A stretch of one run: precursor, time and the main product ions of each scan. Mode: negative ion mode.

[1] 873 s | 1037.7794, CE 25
strong (>30%): 279.2325 281.2491 283.2633
medium (5-30%): 242.7240 956.4491 744.8379 193.8134 173.1931

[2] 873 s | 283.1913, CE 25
strong (>30%): 283.1947
medium (5-30%): 265.1815 239.2002 183.9142 183.0100

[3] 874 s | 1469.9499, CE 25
strong (>30%): 279.2322 415.2235 1469.9397
medium (5-30%): 152.9947 301.2317 717.4471 78.9577 1430.0792 695.4606 110.9302

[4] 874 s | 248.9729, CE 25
strong (>30%): 248.9729
medium (5-30%): 112.9846
weak (<5%): 154.9729

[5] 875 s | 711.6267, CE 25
strong (>30%): 665.6528 301.2296 212.1500
medium (5-30%): 176.9437 198.2170

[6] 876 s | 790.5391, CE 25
strong (>30%): 327.2326 790.5308 283.2648 126.9040
medium (5-30%): 301.2356 480.3098 283.2378 301.1993 144.8916 303.2344

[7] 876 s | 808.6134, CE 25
strong (>30%): 115.9198 158.9747
medium (5-30%): 301.2133 100.9324 638.9423 279.2334 790.0814 562.5271 526.5280 110.9284

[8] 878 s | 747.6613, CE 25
strong (>30%): 687.5456 84.0078 355.5878
medium (5-30%): 77.3892 101.6798

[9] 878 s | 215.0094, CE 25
strong (>30%): 215.0092
weak (<5%): 215.1283 214.9603

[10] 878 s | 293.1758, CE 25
strong (>30%): 236.1050 221.1543 293.1774
medium (5-30%): 220.1467 193.1592 249.1860 208.0642
weak (<5%): 236.1334 221.1294 156.9809

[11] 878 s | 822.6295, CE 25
strong (>30%): 115.9196 158.9747
medium (5-30%): 301.2249 100.9329
weak (<5%): 110.9318 168.0448 84.9049 99.9239 202.1074 130.0366

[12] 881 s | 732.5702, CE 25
strong (>30%): 80.9156
medium (5-30%): 78.9177 687.6348 85.0982

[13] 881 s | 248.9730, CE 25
strong (>30%): 248.9729
medium (5-30%): 112.9846
weak (<5%): 154.9727

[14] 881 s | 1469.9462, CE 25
strong (>30%): 279.2326 1469.9379 415.2260 152.9950 253.2167
medium (5-30%): 78.9579 389.2100 669.4486 695.4642 743.4685

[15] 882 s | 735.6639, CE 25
strong (>30%): 84.0076 689.6623 244.8339 650.6483 622.4493 362.7330 507.6895

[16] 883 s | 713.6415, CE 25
strong (>30%): 301.2276 98.1101 318.3095 107.9102

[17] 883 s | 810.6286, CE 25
strong (>30%): 115.9196 283.2638 158.9746 723.4969 419.2577 241.2170 152.9944 303.2328
medium (5-30%): 437.2655 301.2073

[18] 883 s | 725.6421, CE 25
strong (>30%): 301.8795 210.2258 183.6255 124.3077 258.6891 107.4474

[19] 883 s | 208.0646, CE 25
strong (>30%): 208.0643
weak (<5%): 164.1072

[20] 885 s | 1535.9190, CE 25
strong (>30%): 1468.9200 279.2334 231.1370
medium (5-30%): 520.6111 1399.3979 100.6370 320.9787 271.7634 292.6638

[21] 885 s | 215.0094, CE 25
strong (>30%): 215.0093
weak (<5%): 215.1274 215.0589 214.9608 215.0479

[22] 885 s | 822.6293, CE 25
strong (>30%): 115.9197 158.9746
medium (5-30%): 100.9323 301.2128
weak (<5%): 99.9245 725.0415 132.9229 303.2348 491.6710 757.8142

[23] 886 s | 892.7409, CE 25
strong (>30%): 327.2326 283.2423
medium (5-30%): 301.2385 301.2049 164.0711 143.8660

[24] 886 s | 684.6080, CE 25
strong (>30%): 301.2054 301.2467
medium (5-30%): 512.0490 142.6463 230.6719 87.6482 192.7030 153.3019 180.5193

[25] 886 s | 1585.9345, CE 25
strong (>30%): 1518.9503 279.2333
medium (5-30%): 301.2156 280.2337 854.4402 853.4427 110.9449 327.5288 997.5813 172.9864

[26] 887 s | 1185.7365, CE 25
strong (>30%): 152.9948 433.2330 279.2316 1185.7374 695.4670 415.2269
medium (5-30%): 78.9578 301.2339 230.8255 389.3002

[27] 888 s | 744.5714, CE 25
strong (>30%): 80.9156
medium (5-30%): 281.2458 78.9177 301.2141 280.2364 255.2337 455.5304
weak (<5%): 358.7444

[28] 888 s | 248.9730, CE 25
strong (>30%): 248.9729
medium (5-30%): 112.9846
weak (<5%): 154.9731

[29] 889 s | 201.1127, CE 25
strong (>30%): 201.1126
medium (5-30%): 139.1115 183.1020 158.8929 97.0283 139.0749 157.0857 183.0650
weak (<5%): 99.9246 115.9201

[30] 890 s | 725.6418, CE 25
strong (>30%): 301.2018 301.2458 724.0712
medium (5-30%): 150.0225

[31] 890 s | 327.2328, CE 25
strong (>30%): 301.2105 283.2426
medium (5-30%): 269.2120 144.9584

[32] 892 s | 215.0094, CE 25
strong (>30%): 215.0091
weak (<5%): 215.1273 215.0576 214.9597 215.0482

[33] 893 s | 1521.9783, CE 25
strong (>30%): 279.2327 152.9948 415.2242 1521.9619
medium (5-30%): 305.2485 78.9579 721.4869 743.4685 301.2201 433.2377

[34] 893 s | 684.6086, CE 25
strong (>30%): 301.2282
medium (5-30%): 134.9939 328.1062 417.5088 105.0430

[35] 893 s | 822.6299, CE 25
strong (>30%): 115.9203 158.9750 301.2149
medium (5-30%): 202.0445

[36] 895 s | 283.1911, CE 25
strong (>30%): 283.1953
medium (5-30%): 265.1803 197.2300 215.0088

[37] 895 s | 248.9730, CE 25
strong (>30%): 248.9728
medium (5-30%): 112.9846
weak (<5%): 154.9729

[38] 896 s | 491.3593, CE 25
strong (>30%): 301.2150 325.7827 384.3326 448.7731 423.8898 246.8535 343.0951

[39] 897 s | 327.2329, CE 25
strong (>30%): 301.2343 283.2427
medium (5-30%): 75.0077 269.2137 229.1955 135.9752 178.9780 222.9931

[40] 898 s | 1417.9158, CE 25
strong (>30%): 1417.9200 279.2328
medium (5-30%): 253.2172 827.4193 853.4493 415.2240 152.9951 801.4089 302.3655 479.4137

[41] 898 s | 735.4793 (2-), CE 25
strong (>30%): 279.2331
medium (5-30%): 303.2318 280.2341 415.2250 1063.1351 824.2383 152.9950 168.1643 144.9069 698.2679

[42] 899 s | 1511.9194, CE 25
strong (>30%): 1443.9285 279.2328
medium (5-30%): 827.4241 253.2169 853.4385 415.2250 301.2109 152.9946
weak (<5%): 301.2462 88.9642

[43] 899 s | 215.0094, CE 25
strong (>30%): 215.0093
weak (<5%): 215.1280 215.0578 215.0484 214.9605

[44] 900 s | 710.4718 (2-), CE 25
strong (>30%): 279.2329 253.2175
medium (5-30%): 415.2244 664.6578 301.2248 152.9950 280.2358 389.2097
weak (<5%): 416.2326 1141.7163

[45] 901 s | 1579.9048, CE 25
strong (>30%): 1443.9248 279.2348 78.6741 372.1677 1190.7498 98.2753 683.2866 431.2932

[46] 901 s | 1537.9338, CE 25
strong (>30%): 1470.9497 279.2332
medium (5-30%): 280.2365 854.4459 853.4357 152.9953 126.2273 229.3525 301.2278 1423.3561

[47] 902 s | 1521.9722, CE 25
strong (>30%): 279.2334 152.9955 415.2280
medium (5-30%): 301.2062 305.2487 721.4885 197.2782 78.9580 191.7914 87.6548

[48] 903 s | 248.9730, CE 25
strong (>30%): 248.9731
weak (<5%): 249.0357 248.9118 249.1505

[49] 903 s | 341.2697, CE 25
strong (>30%): 75.0076 301.2234 297.2443 283.2640
medium (5-30%): 281.0869 151.0322 168.0561

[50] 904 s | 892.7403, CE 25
strong (>30%): 327.2342 231.3260 608.2732 99.4203 77.0608

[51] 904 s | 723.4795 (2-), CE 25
strong (>30%): 279.2329
medium (5-30%): 415.2259 280.2364 152.9951
weak (<5%): 723.4808 1167.7263 416.2289 677.6662 592.3661 751.4907

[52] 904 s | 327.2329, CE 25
strong (>30%): 327.2305 283.2420 301.2089 301.2445
medium (5-30%): 75.0073 121.0810 83.8740 198.1666 125.0741 178.2272

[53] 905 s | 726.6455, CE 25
strong (>30%): 189.5815 268.1336 87.6503 436.7364 219.4895 108.6640 91.2148 114.9919

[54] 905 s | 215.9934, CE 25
strong (>30%): 215.9927
weak (<5%): 144.0081

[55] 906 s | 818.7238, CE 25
strong (>30%): 301.2386 255.2331 253.2175 301.1965
medium (5-30%): 317.7765 82.9197 168.8660

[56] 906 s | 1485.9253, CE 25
strong (>30%): 279.2329 301.2126
medium (5-30%): 415.2245 280.2359 152.9954 416.2280 869.4103 1239.6150 870.4114 241.2047

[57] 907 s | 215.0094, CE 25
strong (>30%): 215.0094
weak (<5%): 215.1278 215.0587 214.9611

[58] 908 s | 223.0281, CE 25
strong (>30%): 223.0278
medium (5-30%): 179.1073 181.1216
weak (<5%): 137.0225 190.8891 161.0956 139.0884

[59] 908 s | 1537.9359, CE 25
strong (>30%): 1469.9521 279.2328 853.4372 301.2163
medium (5-30%): 415.2251 84.6771 1176.3727 239.4711 1347.4069 276.6483

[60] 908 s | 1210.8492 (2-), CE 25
strong (>30%): 279.2329
medium (5-30%): 415.2260 280.2364 723.9830 723.4780 152.9950 592.3630
weak (<5%): 301.2162 416.2289 1167.7137

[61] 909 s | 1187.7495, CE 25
strong (>30%): 279.2331 152.9950 280.2361 1187.7487
medium (5-30%): 415.2278 433.2361 281.2412 301.2267 78.9577 697.4722

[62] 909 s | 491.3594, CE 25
strong (>30%): 301.2244 98.2673 169.7534 110.9314 110.3848 84.7946

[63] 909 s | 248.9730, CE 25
strong (>30%): 248.9730
weak (<5%): 248.9111 249.0335 249.1499

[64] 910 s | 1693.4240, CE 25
strong (>30%): 223.0280 165.0401 149.0090 91.0210
medium (5-30%): 239.0597 224.0290 301.2371 92.9999 1648.3654 166.0387

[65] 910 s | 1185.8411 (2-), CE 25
strong (>30%): 279.2329
medium (5-30%): 415.2256 280.2361 152.9950 723.9796 433.2368 723.4753 301.2350
weak (<5%): 416.2274 695.4679

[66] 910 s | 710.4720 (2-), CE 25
strong (>30%): 279.2330 253.2165
medium (5-30%): 280.2372 301.2374 664.6596 415.2258 110.9366 77.2143 693.6638 206.4688

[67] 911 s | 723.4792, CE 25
strong (>30%): 279.2328
medium (5-30%): 677.6650 415.2253 280.2360 152.9950
weak (<5%): 301.2093 416.2288 421.4258 78.9577

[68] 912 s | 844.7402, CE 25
strong (>30%): 279.2328
medium (5-30%): 301.2205
weak (<5%): 642.5864 375.3087 354.1458 262.2981 447.0612 475.7036 110.9342 126.0822

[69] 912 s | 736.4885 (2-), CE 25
strong (>30%): 279.2328
medium (5-30%): 305.2499 280.2358 415.2271 152.9954 306.2532 416.2278 229.7349 98.2746
weak (<5%): 441.2495

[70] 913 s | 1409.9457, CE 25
strong (>30%): 279.2315 301.2170 1409.9622 152.9952 415.2278 78.9579
medium (5-30%): 695.4698 657.4497 725.2934 241.2186

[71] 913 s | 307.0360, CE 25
strong (>30%): 307.0367
medium (5-30%): 175.1557 110.9485

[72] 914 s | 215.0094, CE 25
strong (>30%): 215.0094
weak (<5%): 215.1275 215.0576 214.9600 215.0485 214.9707

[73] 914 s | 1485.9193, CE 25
strong (>30%): 279.2324 1485.9305 415.2267
medium (5-30%): 869.4116 152.9945 972.8049 293.2346 874.6530 79.0236 213.9656

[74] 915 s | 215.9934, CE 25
strong (>30%): 215.9934
weak (<5%): 144.0081

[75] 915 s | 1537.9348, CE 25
strong (>30%): 1469.9402 279.2326 853.4447 301.2305
medium (5-30%): 415.2281 1133.4918 516.6243 739.0765 1447.5360 353.9178

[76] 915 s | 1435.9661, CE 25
strong (>30%): 279.2327 415.2253 1435.9584 152.9950
medium (5-30%): 683.4649 267.2328 695.4645 78.9578 433.2365 403.2243

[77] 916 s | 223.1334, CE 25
strong (>30%): 223.1331 181.1226 179.1075
medium (5-30%): 190.8895 111.8440 137.0242

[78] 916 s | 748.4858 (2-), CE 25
strong (>30%): 279.2326 281.2483
medium (5-30%): 1012.7213 144.8914 1442.7520 308.2837 299.4030 87.6507 218.4222 86.0962

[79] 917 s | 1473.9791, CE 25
strong (>30%): 279.2328 415.2255 152.9950
medium (5-30%): 1473.9781 695.4662 721.4818 305.2484 78.9579 433.2358 441.2416

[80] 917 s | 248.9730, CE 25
strong (>30%): 248.9729
weak (<5%): 249.0356 249.0213 248.9128

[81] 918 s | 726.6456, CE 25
strong (>30%): 231.3127 79.0027 146.8097 176.6953 157.3252 316.0963 86.8027

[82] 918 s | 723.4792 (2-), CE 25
strong (>30%): 279.2328
medium (5-30%): 415.2254 280.2363 152.9950
weak (<5%): 301.2308 723.4885 1167.7227 416.2281 677.6633 592.3660

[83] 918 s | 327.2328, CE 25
strong (>30%): 283.2424 301.2410
medium (5-30%): 211.2186 244.2234 139.0664 255.7945

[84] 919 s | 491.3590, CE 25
strong (>30%): 301.2155 78.1087 96.0168 296.6764

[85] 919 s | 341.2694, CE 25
strong (>30%): 75.0077 297.2431 281.0883 283.2642
medium (5-30%): 239.0399 110.9325 138.1381

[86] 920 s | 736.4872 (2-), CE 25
strong (>30%): 279.2327
medium (5-30%): 305.2482 415.2248 152.9952 280.2371 281.2488 301.2188 303.2334
weak (<5%): 736.4982 416.2332

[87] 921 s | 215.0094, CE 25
strong (>30%): 215.0093
weak (<5%): 215.1271 214.9600 215.0576 215.0483

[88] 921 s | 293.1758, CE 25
strong (>30%): 236.1050 221.1542 293.1779
medium (5-30%): 220.1467 193.1588 249.1852
weak (<5%): 236.0775 221.1294 230.1237 236.1328

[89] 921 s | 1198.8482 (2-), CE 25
strong (>30%): 279.2328
medium (5-30%): 415.2252 280.2367 723.9802 723.4804 152.9946
weak (<5%): 416.2308 592.8667 592.3680 301.2182

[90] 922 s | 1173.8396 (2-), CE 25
strong (>30%): 279.2329
medium (5-30%): 415.2249 280.2361 301.2090 723.9811 723.4817 416.2298 152.9950
weak (<5%): 281.2469 301.2505

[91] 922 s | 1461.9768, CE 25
strong (>30%): 279.2328 415.2263 152.9950 1461.9574
medium (5-30%): 78.9579 709.4745 293.2488 1236.7133 580.6714 433.2344

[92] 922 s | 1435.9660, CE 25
strong (>30%): 279.2328 415.2254 1435.9644 152.9951 267.2325
medium (5-30%): 683.4681 695.4636 78.9580 433.2389 403.2267

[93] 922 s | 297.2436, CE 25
strong (>30%): 297.2430
weak (<5%): 104.8958

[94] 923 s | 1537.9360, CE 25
strong (>30%): 1469.9471 279.2329 853.4410
medium (5-30%): 415.2254 78.9577 229.6964 861.0882 98.2675 398.9301 422.1521

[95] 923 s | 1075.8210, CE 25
strong (>30%): 279.2329 1075.8177 795.5790 375.3271
medium (5-30%): 84.0630 88.8870 75.0553

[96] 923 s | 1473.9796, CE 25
strong (>30%): 279.2329 415.2256 152.9950
medium (5-30%): 1473.9796 78.9579 721.4809 695.4667 433.2359 305.2486 281.2486

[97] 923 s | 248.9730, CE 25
strong (>30%): 248.9731
weak (<5%): 112.9847

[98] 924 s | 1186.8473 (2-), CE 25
strong (>30%): 279.2329
medium (5-30%): 152.9952 281.2480 415.2255 280.2370 253.2156 433.2366 301.2270 416.2318 724.9890

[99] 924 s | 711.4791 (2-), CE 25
strong (>30%): 279.2328 281.2482 253.2166
medium (5-30%): 415.2252 280.2354 301.2178 389.2128 152.9950 711.4817 282.2517

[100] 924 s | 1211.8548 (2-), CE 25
strong (>30%): 279.2329
medium (5-30%): 415.2264 301.2173 281.2487 280.2364 152.9954 723.9767 736.9958 362.1856 1167.7107

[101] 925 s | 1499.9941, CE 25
strong (>30%): 279.2330 152.9950 415.2254
medium (5-30%): 1500.0038 78.9579 433.2358 305.2481 280.2362 281.2483 721.4813

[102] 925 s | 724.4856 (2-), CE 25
strong (>30%): 279.2329 281.2484
medium (5-30%): 415.2256 280.2364 152.9950 678.6770
weak (<5%): 416.2281 724.4913 282.2519 417.2400

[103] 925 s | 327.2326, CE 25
strong (>30%): 327.2297 283.2427
medium (5-30%): 75.0075 82.9851 301.2079 111.1240

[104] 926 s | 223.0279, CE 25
strong (>30%): 223.0275
medium (5-30%): 179.1068 181.1243
weak (<5%): 179.0706 162.8949 78.0910

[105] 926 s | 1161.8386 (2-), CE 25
strong (>30%): 279.2327 281.2487
medium (5-30%): 415.2263 280.2365 724.4883 724.9912 301.2234 152.9953 253.2181 416.2305

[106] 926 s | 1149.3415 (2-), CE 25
strong (>30%): 279.2329 281.2488
medium (5-30%): 415.2255 724.4868 280.2363 152.9953 724.9902 416.2299 417.2400
weak (<5%): 282.2535

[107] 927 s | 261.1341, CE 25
strong (>30%): 187.0966 261.1320 125.0961
medium (5-30%): 152.0456 187.0802 81.8981 169.1974 83.0492 97.9567 197.2196

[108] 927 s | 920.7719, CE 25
strong (>30%): 742.6055 301.2218 327.2300 504.7098 725.1660 674.8126 421.6687 581.7954 78.9708

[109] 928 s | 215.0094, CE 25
strong (>30%): 215.0091
weak (<5%): 215.0581 215.1277 214.9605

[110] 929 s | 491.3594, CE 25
strong (>30%): 301.2271 110.9351 470.7398
medium (5-30%): 76.1104

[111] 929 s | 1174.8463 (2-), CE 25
strong (>30%): 279.2329 281.2486
medium (5-30%): 415.2255 280.2364 724.9880 724.4871 152.9950 282.2523 416.2296
weak (<5%): 725.4878

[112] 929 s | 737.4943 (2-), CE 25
strong (>30%): 279.2328 307.2640
medium (5-30%): 415.2255 280.2363 152.9948 737.4939 305.2479
weak (<5%): 281.2486 301.2285 308.2677

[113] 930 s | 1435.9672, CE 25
strong (>30%): 279.2318 415.2264 152.9951 301.2279 1435.9652
medium (5-30%): 683.4647 267.2332 78.9578 695.4694 474.1303

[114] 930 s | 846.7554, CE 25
strong (>30%): 279.2321 301.2317 786.6553
medium (5-30%): 148.9387 225.1748 133.0121

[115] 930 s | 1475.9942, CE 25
strong (>30%): 279.2328 415.2257 152.9950
medium (5-30%): 1475.9949 723.4973 695.4660 78.9579 307.2643 433.2361
weak (<5%): 443.2568

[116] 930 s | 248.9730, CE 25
strong (>30%): 248.9732
weak (<5%): 249.0360

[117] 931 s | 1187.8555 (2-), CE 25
strong (>30%): 279.2331 281.2486
medium (5-30%): 415.2260 280.2364 724.9893 724.4881 152.9951 282.2523 416.2296 725.4902

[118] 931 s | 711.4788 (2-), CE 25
strong (>30%): 279.2329 281.2492
medium (5-30%): 253.2176 415.2265 152.9950 280.2366 389.2113 255.2334 301.2346 711.4758

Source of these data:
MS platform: Thermo Q Exactive Plus Orbitrap
Sample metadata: method: negative mode, reversed phase C18; run type: pooled QC; material: Liver; chromatography: Reversed phase; ACQUITY UPLC CSH C18 (100 x 2.1mm,1.7um)
Title: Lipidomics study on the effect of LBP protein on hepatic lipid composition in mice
